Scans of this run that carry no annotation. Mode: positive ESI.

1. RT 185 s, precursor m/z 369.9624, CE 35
55.9143	21%
59.9364	24%
74.0206	24%
86.9759	24%
112.0508	46%
122.0162	26%
250.1357	22%
258.2799	100%
279.1556	25%
325.7654	23%

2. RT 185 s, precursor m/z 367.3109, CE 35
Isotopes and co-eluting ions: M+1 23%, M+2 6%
51.0029	6%
69.9448	7%
176.1440	22%
190.0869	24%
228.2513	6%
237.7765	6%
238.1405	5%
367.3121	100%

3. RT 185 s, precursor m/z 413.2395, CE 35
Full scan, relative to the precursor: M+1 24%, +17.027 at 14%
62.0105	11%
71.9555	11%
85.0392	12%
94.0093	14%
102.0917	27%
112.8961	30%
114.8941	21%
134.8568	13%
149.9732	12%
149.9830	17%
150.0032	12%
302.1971	100%

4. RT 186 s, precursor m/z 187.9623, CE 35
52.8449	85%
53.6512	82%
54.6462	82%
54.7874	78%
63.3082	84%
63.3748	86%
64.7778	94%
82.4542	90%
82.5929	85%
95.2063	98%
134.8939	100%
174.8577	91%

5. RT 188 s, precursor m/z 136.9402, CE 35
50.0729	69%
56.0766	65%
58.9592	68%
81.0702	100%
86.0422	80%
96.9615	87%
123.0295	69%

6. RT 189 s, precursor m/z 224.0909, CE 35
95.0246	3%
112.0512	100%
113.0479	15%
113.0543	68%

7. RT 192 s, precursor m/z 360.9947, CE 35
50.8965	17%
52.9929	14%
59.9120	17%
88.0219	53%
112.8961	71%
116.0535	100%
136.0137	16%
198.0423	16%
198.0534	17%
227.1179	20%
273.1242	56%
303.3267	22%
333.1467	20%
360.9969	48%

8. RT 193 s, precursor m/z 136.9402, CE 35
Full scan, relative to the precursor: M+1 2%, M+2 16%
81.0701	100%
109.0241	68%
110.0357	61%
119.0362	84%

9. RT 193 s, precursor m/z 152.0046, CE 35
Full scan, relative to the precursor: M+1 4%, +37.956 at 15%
56.1233	87%
75.5621	95%
86.7344	98%
87.5984	95%
91.4547	100%
138.7244	92%

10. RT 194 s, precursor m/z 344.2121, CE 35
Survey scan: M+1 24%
55.9567	10%
65.0805	11%
102.1202	12%
112.0515	10%
143.0121	11%
149.9736	10%
149.9937	12%
150.0056	12%
191.9025	12%
215.8336	12%
235.8012	12%
284.9063	13%
344.2136	100%

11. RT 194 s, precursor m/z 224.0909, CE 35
95.0245	4%
112.0511	100%
113.0479	16%
113.0543	69%

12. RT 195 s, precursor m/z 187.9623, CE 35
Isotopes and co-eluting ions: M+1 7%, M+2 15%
67.0664	87%
97.0092	87%
100.9477	91%
128.8322	100%

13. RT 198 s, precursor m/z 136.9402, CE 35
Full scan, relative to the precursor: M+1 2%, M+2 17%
57.9192	40%
61.0199	37%
109.0110	44%
110.0352	46%
114.9298	42%
119.0357	100%
128.9209	38%

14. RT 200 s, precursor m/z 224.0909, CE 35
95.0243	4%
112.0511	100%
113.0479	17%
113.0542	64%

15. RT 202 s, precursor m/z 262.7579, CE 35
59.0494	12%
65.8914	6%
112.8963	100%
114.8935	61%
162.0576	7%
238.9489	6%

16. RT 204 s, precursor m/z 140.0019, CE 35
69.0338	100%
87.0560	75%
94.8550	80%
94.9772	67%
95.0666	69%

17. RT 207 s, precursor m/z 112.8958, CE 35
92.9748	20%
94.9141	16%
95.0245	100%
95.9745	18%
112.8961	70%

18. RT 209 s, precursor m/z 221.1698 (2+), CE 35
61.6243	28%
65.6175	25%
66.2228	29%
70.8405	27%
71.6705	26%
81.0702	71%
82.8769	26%
90.9025	26%
92.6147	26%
98.9757	43%
102.0915	100%
108.2330	30%
110.4496	28%
120.6300	22%
121.5935	26%
123.1172	92%
135.6426	26%
138.5261	29%
148.7721	27%
157.4745	28%
166.9621	25%
206.4220	26%
226.7675	31%
254.4527	26%
436.1939	25%

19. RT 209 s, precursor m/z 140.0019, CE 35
62.3104	74%
68.8013	76%
69.0338	100%
75.2070	69%
78.8075	74%
83.7408	68%
117.1597	74%

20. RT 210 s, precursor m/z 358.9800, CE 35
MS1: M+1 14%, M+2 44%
55.0810	10%
88.0220	59%
116.0534	100%
149.9725	10%
149.9940	9%
150.0150	9%
160.0453	11%
229.9739	16%
254.1339	10%
310.3165	11%
358.9821	75%

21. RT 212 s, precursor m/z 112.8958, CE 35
95.0245	55%
112.8960	100%

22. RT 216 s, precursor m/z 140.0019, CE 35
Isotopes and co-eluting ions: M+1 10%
50.9815	100%
54.1478	91%
62.5697	96%
66.2405	95%
77.1284	86%
78.2646	91%
78.3835	96%
100.4046	85%
112.9280	87%

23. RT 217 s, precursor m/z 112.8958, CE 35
68.0065	24%
95.0242	37%
112.8962	100%

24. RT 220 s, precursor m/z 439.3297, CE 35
66.0985	21%
74.0471	23%
112.8961	100%
114.8937	41%
149.9737	32%
149.9917	30%
150.0019	25%
150.1730	24%
153.8183	23%
164.7921	24%
166.1871	27%
198.2283	24%
202.1805	28%
259.9529	25%
298.6760	25%
321.7692	25%
377.2506	25%

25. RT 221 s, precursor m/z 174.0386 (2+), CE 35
56.6270	12%
56.7585	14%
59.9350	13%
92.5229	14%
97.6856	12%
102.8205	13%
117.5140	13%
131.0156	13%
132.0810	19%
136.5183	12%
174.0394	100%
209.9016	13%
229.5782	17%
235.0687	15%

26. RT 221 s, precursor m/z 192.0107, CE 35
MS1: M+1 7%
50.9145	100%
60.5981	100%
78.4681	84%
79.5007	78%
85.2252	82%
91.0549	91%
95.7326	91%
104.5339	90%
121.7897	90%
137.5274	87%

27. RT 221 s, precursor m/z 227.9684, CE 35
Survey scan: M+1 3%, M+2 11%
53.6153	39%
57.4638	41%
62.5049	38%
62.8678	44%
76.2704	50%
97.3010	53%
99.3209	44%
110.7170	45%
116.2404	39%
117.2442	41%
167.5207	54%
172.3882	48%
173.5470	100%
216.5295	50%
227.9690	59%

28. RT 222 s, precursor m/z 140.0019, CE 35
64.9171	44%
69.0338	100%
71.0293	41%
89.9106	41%

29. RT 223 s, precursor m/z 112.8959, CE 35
54.0542	37%
66.9839	36%
112.8961	100%

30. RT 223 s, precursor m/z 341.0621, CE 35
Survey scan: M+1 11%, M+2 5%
112.8962	4%
114.8935	4%
190.0134	100%

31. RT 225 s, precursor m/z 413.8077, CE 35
112.8964	100%
114.8935	57%
220.0255	7%
227.9693	12%
283.1938	8%

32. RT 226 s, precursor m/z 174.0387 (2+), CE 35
54.2813	12%
57.2975	10%
64.2641	11%
65.6428	13%
69.9099	12%
83.0155	11%
89.9664	11%
93.9188	12%
118.0656	12%
126.9567	11%
153.6232	11%
174.0392	100%
185.8582	12%
210.4783	13%
261.4304	12%
276.9779	12%
317.7206	13%
337.7895	12%

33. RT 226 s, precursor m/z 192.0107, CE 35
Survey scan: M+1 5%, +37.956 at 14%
53.3517	69%
59.4849	66%
67.5033	68%
74.1245	68%
74.4102	71%
77.6396	77%
83.6554	77%
90.1104	68%
91.0546	100%
115.4445	71%
130.8829	74%
157.5486	72%
189.6091	64%

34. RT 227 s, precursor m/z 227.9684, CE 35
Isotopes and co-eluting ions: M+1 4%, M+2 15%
51.4139	45%
54.1528	49%
56.7138	45%
57.1045	42%
58.9543	47%
64.6456	50%
79.3116	45%
82.4964	58%
90.6982	58%
91.7466	53%
99.2401	55%
216.6049	58%
227.9692	100%

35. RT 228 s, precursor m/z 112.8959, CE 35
61.9294	32%
68.0709	26%
106.9478	28%
112.8960	100%

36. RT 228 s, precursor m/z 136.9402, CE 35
81.0703	85%
119.0355	100%

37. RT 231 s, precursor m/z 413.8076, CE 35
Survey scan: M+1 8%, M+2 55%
50.0013	6%
73.9372	6%
112.8963	100%
114.8936	54%
133.0246	6%
141.9561	6%
204.1707	6%
227.9697	14%
250.9763	7%
294.8721	6%

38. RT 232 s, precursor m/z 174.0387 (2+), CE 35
52.6989	11%
57.6055	12%
68.6280	10%
70.3794	12%
78.4860	11%
78.5296	11%
110.7515	13%
142.9451	11%
174.0393	100%
297.6927	13%

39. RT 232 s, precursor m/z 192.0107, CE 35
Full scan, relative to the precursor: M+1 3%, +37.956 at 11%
50.2792	62%
53.3692	75%
56.2245	54%
56.5631	57%
65.6416	58%
72.4643	58%
75.6578	63%
78.7833	66%
107.0269	65%
137.5683	78%
173.5472	100%

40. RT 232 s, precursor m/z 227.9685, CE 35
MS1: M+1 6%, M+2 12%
58.0701	71%
83.0380	76%
109.0091	87%
153.1680	74%
176.1905	70%
203.0931	84%
222.8575	82%
227.9694	100%

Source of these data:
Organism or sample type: Vibrio cholerae
Mass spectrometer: Thermo Fusion Orbitrap
Study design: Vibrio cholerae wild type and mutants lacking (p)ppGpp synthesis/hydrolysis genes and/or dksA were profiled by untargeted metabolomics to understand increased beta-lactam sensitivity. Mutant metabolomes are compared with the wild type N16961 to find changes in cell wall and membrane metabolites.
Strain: N16961 background
Method: hilic pos
Material: bacterial cells
Sample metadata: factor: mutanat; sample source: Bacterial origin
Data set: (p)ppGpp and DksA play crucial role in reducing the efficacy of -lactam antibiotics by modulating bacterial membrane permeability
